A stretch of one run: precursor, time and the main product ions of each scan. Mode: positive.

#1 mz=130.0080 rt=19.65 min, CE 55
86.0970 ... 4%
88.1125 ... 100%
97.0079 ... 4%

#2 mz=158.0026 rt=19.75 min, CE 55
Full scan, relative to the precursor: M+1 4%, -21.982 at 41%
53.0394 ... 2%
55.9352 ... 20%
60.9872 ... 3%
71.9299 ... 3%
72.9377 ... 10%
78.9976 ... 26%
89.9402 ... 2%
90.9480 ... 4%
95.0493 ... 3%
97.0079 ... 100%
106.9921 ... 20%
120.0233 ... 4%
125.0024 ... 48%
125.9610 ... 2%
128.9507 ... 4%
146.9609 ... 2%

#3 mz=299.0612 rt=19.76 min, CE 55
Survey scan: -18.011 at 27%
53.0164 ... 3%
62.9906 ... 4%
63.9704 ... 4%
73.0474 ... 45%
75.0443 ... 3%
79.0215 ... 5%
91.0577 ... 100%
93.0544 ... 7%
224.7781 ... 4%
225.0424 ... 15%
226.0422 ... 7%
227.0401 ... 7%
228.0226 ... 4%
230.9976 ... 5%
266.9986 ... 52%
267.9976 ... 41%
268.9974 ... 59%
283.0292 ... 36%
284.0300 ... 46%
285.0281 ... 48%
299.0620 ... 16%

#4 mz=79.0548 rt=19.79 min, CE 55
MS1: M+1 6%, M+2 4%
50.0159 ... 1%
51.0238 ... 5%
53.0394 ... 35%
54.0428 ... 1%
55.0187 ... 1%
61.0114 ... 5%
62.0193 ... 1%
63.9985 ... 13%
72.9377 ... 2%
77.0391 ... 4%
79.0548 ... 100%

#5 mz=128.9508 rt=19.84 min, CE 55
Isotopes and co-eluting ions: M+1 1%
55.9352 ... 11%
69.0705 ... 3%
78.9976 ... 2%
86.0969 ... 3%
88.1125 ... 100%
97.0079 ... 12%
128.9507 ... 3%

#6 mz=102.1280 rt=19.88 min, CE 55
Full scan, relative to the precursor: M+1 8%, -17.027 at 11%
55.0551 ... 5%
57.0707 ... 4%
58.0659 ... 6%
59.0500 ... 9%
60.0816 ... 5%
60.9873 ... 8%
69.0341 ... 5%
72.0815 ... 2%
73.0654 ... 46%
74.0606 ... 10%
74.0687 ... 6%
74.0971 ... 13%
78.9976 ... 21%
97.0079 ... 100%
102.1280 ... 57%

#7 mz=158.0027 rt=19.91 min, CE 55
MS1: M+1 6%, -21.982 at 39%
55.9352 ... 19%
60.9873 ... 3%
72.9378 ... 10%
78.9976 ... 27%
90.9479 ... 3%
95.0495 ... 3%
97.0079 ... 100%
106.9921 ... 18%
120.0233 ... 3%
125.0025 ... 45%
128.9508 ... 5%
146.9612 ... 3%

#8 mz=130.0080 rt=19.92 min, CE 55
86.0968 ... 3%
88.1125 ... 100%
89.1160 ... 4%
97.0080 ... 5%

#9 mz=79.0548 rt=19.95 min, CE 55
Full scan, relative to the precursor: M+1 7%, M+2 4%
50.0160 ... 1%
51.0238 ... 4%
53.0395 ... 34%
54.0428 ... 1%
55.0187 ... 2%
61.0114 ... 4%
62.0193 ... 1%
63.9985 ... 12%
72.9378 ... 2%
77.0392 ... 5%
79.0548 ... 100%

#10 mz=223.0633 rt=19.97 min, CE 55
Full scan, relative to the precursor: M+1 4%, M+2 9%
61.0113 ... 3%
69.8954 ... 2%
73.0474 ... 28%
79.0548 ... 3%
80.9118 ... 3%
91.0579 ... 52%
93.0702 ... 13%
126.9684 ... 3%
150.8593 ... 4%
169.0349 ... 12%
190.9996 ... 4%
207.0305 ... 5%
209.0110 ... 100%
210.0127 ... 15%
214.9850 ... 6%

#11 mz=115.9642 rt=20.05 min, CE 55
55.0551 ... 23%
57.9356 ... 9%
59.0499 ... 12%
62.9905 ... 4%
69.0706 ... 4%
70.0658 ... 3%
72.0451 ... 2%
73.9304 ... 4%
74.0607 ... 6%
74.9381 ... 32%
75.0267 ... 31%
75.9258 ... 2%
81.0008 ... 4%
88.0762 ... 6%
92.9485 ... 13%
93.0370 ... 100%
94.0366 ... 3%
96.9954 ... 2%
97.0079 ... 8%
115.9640 ... 5%

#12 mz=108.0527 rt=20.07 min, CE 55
54.1913 ... 83%
56.9148 ... 93%
88.9475 ... 100%
89.6741 ... 90%

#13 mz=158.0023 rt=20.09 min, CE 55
51.8897 ... 78%
58.1694 ... 73%
58.7287 ... 86%
60.5883 ... 78%
62.0485 ... 90%
66.1551 ... 83%
78.7381 ... 74%
79.6460 ... 100%
100.5246 ... 87%
106.7547 ... 94%
133.9299 ... 97%
148.6522 ... 99%

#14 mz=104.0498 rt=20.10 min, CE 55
59.0926 ... 100%
60.4917 ... 90%
60.7585 ... 87%
95.1579 ... 99%

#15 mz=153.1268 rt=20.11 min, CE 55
50.2611 ... 78%
50.7714 ... 97%
55.0206 ... 75%
59.0352 ... 100%
59.3126 ... 93%
59.3193 ... 90%
93.2458 ... 96%

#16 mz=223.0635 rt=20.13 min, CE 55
75.0166 ... 70%
85.5404 ... 82%
91.9859 ... 82%
109.3360 ... 83%
163.6978 ... 79%
167.0674 ... 100%
203.7398 ... 89%

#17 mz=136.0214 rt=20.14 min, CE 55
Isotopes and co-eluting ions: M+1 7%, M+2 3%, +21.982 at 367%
63.1493 ... 82%
65.6724 ... 85%
71.8884 ... 100%

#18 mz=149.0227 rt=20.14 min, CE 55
53.1075 ... 75%
54.8282 ... 87%
55.4255 ... 91%
56.2384 ... 100%
56.8662 ... 94%
65.7932 ... 94%
67.4729 ... 98%
74.3311 ... 85%
75.6249 ... 88%
97.7527 ... 94%

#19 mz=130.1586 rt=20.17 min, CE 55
61.4796 ... 100%
76.1571 ... 95%

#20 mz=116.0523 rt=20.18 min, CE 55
57.8742 ... 75%
61.6419 ... 89%
63.4642 ... 90%
64.8256 ... 87%
65.2299 ... 85%
69.9622 ... 100%
70.5210 ... 82%
76.0502 ... 98%
80.4144 ... 91%

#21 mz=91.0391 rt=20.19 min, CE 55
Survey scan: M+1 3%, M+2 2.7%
79.4666 ... 100%
81.3328 ... 90%
87.0503 ... 99%

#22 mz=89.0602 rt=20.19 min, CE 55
69.0312 ... 100%
69.3720 ... 92%
79.2534 ... 88%

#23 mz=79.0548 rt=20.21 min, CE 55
50.0160 ... 1%
51.0238 ... 2%
53.0394 ... 29%
54.0428 ... 1%
55.0187 ... 2%
57.9355 ... 1%
61.0115 ... 1%
63.9985 ... 4%
77.0391 ... 4%
79.0548 ... 100%

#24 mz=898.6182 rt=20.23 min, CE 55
289.0343 ... 84%
343.3864 ... 86%
634.5113 ... 86%
668.5536 ... 92%
688.2343 ... 91%
781.1423 ... 100%

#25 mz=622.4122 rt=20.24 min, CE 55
55.0069 ... 79%
93.0580 ... 72%
280.7001 ... 74%
284.6866 ... 100%
291.1935 ... 93%
293.7395 ... 77%

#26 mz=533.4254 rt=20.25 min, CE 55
62.0562 ... 76%
85.0419 ... 66%
117.0298 ... 70%
203.2493 ... 81%
275.8926 ... 100%
287.9982 ... 93%
301.7097 ... 82%

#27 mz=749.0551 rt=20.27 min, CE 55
79.8971 ... 76%
166.8092 ... 100%
294.3456 ... 86%
348.9179 ... 99%
645.9227 ... 97%

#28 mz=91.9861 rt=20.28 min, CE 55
51.0237 ... 14%
53.0394 ... 100%
55.0187 ... 4%
56.9656 ... 7%
57.9356 ... 2%
59.9310 ... 11%
63.0083 ... 4%
65.0393 ... 39%
66.0427 ... 2%
72.0451 ... 3%
74.0480 ... 3%
75.0267 ... 3%
77.0392 ... 12%
81.0340 ... 7%
89.0024 ... 19%

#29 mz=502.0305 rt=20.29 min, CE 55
77.0513 ... 86%
130.9701 ... 100%
258.8233 ... 99%
290.2271 ... 100%

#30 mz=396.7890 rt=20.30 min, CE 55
113.1536 ... 100%
231.8986 ... 98%
270.2435 ... 100%
310.8277 ... 91%

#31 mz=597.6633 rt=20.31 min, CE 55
53.9518 ... 58%
275.2420 ... 71%
440.1896 ... 100%
518.1356 ... 77%
557.5850 ... 79%
567.0289 ... 87%

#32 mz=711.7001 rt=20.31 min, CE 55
243.9548 ... 73%
264.1742 ... 83%
428.7784 ... 87%
492.0212 ... 94%
571.1833 ... 100%

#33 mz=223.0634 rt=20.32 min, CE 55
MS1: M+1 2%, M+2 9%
50.1824 ... 78%
106.5269 ... 100%
194.2226 ... 97%

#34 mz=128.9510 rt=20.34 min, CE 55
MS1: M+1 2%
59.1551 ... 75%
72.4401 ... 100%
122.4413 ... 95%

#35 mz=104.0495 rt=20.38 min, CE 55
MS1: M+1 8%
50.4836 ... 100%

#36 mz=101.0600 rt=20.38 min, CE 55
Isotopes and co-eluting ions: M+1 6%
55.1008 ... 84%
59.2446 ... 98%
69.2641 ... 100%
82.5590 ... 98%
86.3337 ... 97%

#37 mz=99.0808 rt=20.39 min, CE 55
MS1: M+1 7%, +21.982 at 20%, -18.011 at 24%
52.0267 ... 81%
60.9457 ... 88%
60.9490 ... 81%
61.9898 ... 81%
61.9984 ... 88%
63.0547 ... 75%
65.0938 ... 92%
65.0983 ... 86%
66.0038 ... 82%
67.0469 ... 84%
68.0356 ... 76%
69.0935 ... 92%
70.9185 ... 100%
72.9252 ... 80%
74.9266 ... 77%
76.9206 ... 77%
81.0766 ... 79%
85.9710 ... 84%
86.8859 ... 85%
87.0280 ... 93%
89.0009 ... 76%
92.1276 ... 78%

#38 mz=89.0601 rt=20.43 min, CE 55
61.0292 ... 100%
65.5035 ... 3%
71.9299 ... 4%
77.9892 ... 3%

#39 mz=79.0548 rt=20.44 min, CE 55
51.0238 ... 5%
53.0395 ... 36%
55.0187 ... 2%
61.0115 ... 2%
63.9986 ... 3%
77.0392 ... 4%
79.0548 ... 100%

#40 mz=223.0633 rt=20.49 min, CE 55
55.9352 ... 8%
73.0474 ... 14%
79.0214 ... 5%
79.0549 ... 7%
81.0007 ... 6%
91.0579 ... 100%
93.0370 ... 7%
93.0702 ... 11%
102.9486 ... 4%
114.0734 ... 11%
120.9588 ... 4%
132.9587 ... 10%
155.9744 ... 11%
166.9712 ... 4%
167.0550 ... 3%
169.0344 ... 16%
177.9563 ... 5%
178.9712 ... 9%
190.9988 ... 7%
207.0316 ... 16%
209.0108 ... 10%
214.9855 ... 7%

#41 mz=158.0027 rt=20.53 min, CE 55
55.9352 ... 84%
71.9299 ... 5%
72.9378 ... 28%
78.9976 ... 12%
88.9689 ... 5%
89.9401 ... 4%
90.9481 ... 17%
97.0079 ... 100%
106.9921 ... 21%
107.9502 ... 9%
108.9588 ... 3%
113.9638 ... 5%
125.0025 ... 63%
125.9607 ... 10%
128.9506 ... 24%
135.9450 ... 9%
146.9610 ... 13%
153.9554 ... 7%

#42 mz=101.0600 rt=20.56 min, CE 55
52.2491 ... 89%
67.5512 ... 76%
90.0561 ... 100%

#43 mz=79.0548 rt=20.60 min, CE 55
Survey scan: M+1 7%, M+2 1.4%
50.0159 ... 1%
51.0238 ... 2%
53.0394 ... 29%
54.0428 ... 1%
55.0187 ... 2%
61.0114 ... 2%
63.9985 ... 4%
73.0654 ... 1%
77.0392 ... 5%
79.0548 ... 100%

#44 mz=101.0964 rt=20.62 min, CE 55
50.3681 ... 64%
51.5329 ... 65%
55.7394 ... 100%
57.5804 ... 87%
67.5944 ... 71%
76.2979 ... 77%
93.0468 ... 95%

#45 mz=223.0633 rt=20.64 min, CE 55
75.3894 ... 80%
84.1020 ... 88%
93.7293 ... 72%
116.4733 ... 85%
132.3042 ... 92%
183.3278 ... 100%
206.8680 ... 92%

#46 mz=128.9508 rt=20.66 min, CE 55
52.9146 ... 70%
57.4827 ... 82%
64.4853 ... 67%
72.3637 ... 78%
102.7357 ... 100%

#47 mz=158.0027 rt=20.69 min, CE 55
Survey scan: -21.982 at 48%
55.9352 ... 79%
60.9873 ... 3%
71.9299 ... 8%
72.9378 ... 36%
78.9976 ... 25%
88.9689 ... 4%
89.9403 ... 6%
90.9481 ... 17%
97.0080 ... 100%
106.9922 ... 21%
107.9507 ... 7%
108.9585 ... 2%
113.9638 ... 3%
120.0236 ... 3%
125.0025 ... 46%
125.9611 ... 6%
128.9509 ... 15%
135.9456 ... 5%
146.9612 ... 8%
153.9554 ... 4%

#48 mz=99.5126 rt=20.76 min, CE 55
50.2062 ... 73%
61.6853 ... 90%
67.1377 ... 100%
75.8924 ... 87%
82.3085 ... 97%

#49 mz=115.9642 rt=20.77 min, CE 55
50.5344 ... 92%
51.4460 ... 76%
58.6814 ... 88%
59.5200 ... 80%
62.7655 ... 83%
65.4618 ... 83%
66.3673 ... 86%
76.5767 ... 100%
85.6087 ... 91%
98.3355 ... 91%

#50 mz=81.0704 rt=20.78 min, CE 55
51.1460 ... 86%
73.5902 ... 96%
73.9467 ... 98%
79.2703 ... 100%

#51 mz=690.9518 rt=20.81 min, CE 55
59.9963 ... 79%
73.0981 ... 74%
92.0877 ... 84%
165.8278 ... 80%
183.1043 ... 87%
213.8834 ... 100%
224.8202 ... 97%

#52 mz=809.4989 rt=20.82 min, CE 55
62.0296 ... 56%
73.9906 ... 65%
86.0089 ... 63%
277.1335 ... 100%
484.3405 ... 83%
550.7443 ... 73%

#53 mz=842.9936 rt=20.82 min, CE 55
136.0669 ... 74%
241.9747 ... 83%
271.8797 ... 77%
832.2099 ... 100%
837.7811 ... 85%

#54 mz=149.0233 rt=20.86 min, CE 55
51.4351 ... 70%
57.5445 ... 69%
60.0161 ... 79%
63.3283 ... 77%
76.8182 ... 78%
80.0255 ... 86%
119.7245 ... 100%
128.7262 ... 86%

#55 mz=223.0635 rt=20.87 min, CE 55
50.0502 ... 93%
63.9714 ... 82%
137.0392 ... 91%
183.8869 ... 100%

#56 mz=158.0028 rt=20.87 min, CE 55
53.0710 ... 80%
59.0366 ... 75%
64.7722 ... 85%
82.9266 ... 84%
108.7189 ... 82%
134.5569 ... 100%

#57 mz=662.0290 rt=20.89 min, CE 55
57.9866 ... 86%
86.9380 ... 90%
271.3388 ... 93%
317.0322 ... 85%
540.8011 ... 96%
543.2855 ... 100%

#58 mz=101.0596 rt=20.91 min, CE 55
56.4904 ... 99%
90.6269 ... 100%

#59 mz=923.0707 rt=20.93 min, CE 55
84.0700 ... 93%
623.2757 ... 100%

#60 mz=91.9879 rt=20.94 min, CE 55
51.6614 ... 87%
52.5283 ... 87%
56.8062 ... 88%
56.9689 ... 84%
57.1910 ... 91%
61.9561 ... 77%
62.5201 ... 80%
70.4548 ... 100%
83.3531 ... 91%

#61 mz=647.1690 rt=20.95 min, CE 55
50.5544 ... 63%
51.8480 ... 69%
54.2238 ... 64%
65.9526 ... 78%
69.4365 ... 67%
73.1387 ... 74%
73.9783 ... 100%
75.1825 ... 70%
82.5704 ... 67%
87.4183 ... 65%
536.0695 ... 74%

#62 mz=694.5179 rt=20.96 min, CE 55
130.8527 ... 63%
281.2725 ... 71%
487.3706 ... 80%
581.2762 ... 73%
619.5079 ... 100%

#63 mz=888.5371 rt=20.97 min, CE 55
84.5844 ... 100%
148.6647 ... 92%
175.5343 ... 91%
285.7459 ... 92%
501.1013 ... 98%

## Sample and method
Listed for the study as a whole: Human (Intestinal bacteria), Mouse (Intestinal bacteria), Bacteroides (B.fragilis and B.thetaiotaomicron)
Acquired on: Thermo Q-Exactive HF
Preparation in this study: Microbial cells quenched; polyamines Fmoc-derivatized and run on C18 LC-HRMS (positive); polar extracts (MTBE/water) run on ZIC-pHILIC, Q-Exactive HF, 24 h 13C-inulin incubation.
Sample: method: Fmoc-derivatization-LC-HRMS; time: 24 h; treatment: 13C-labelled inulin tracer; material: microbial cells; sample source: mouse feces
Data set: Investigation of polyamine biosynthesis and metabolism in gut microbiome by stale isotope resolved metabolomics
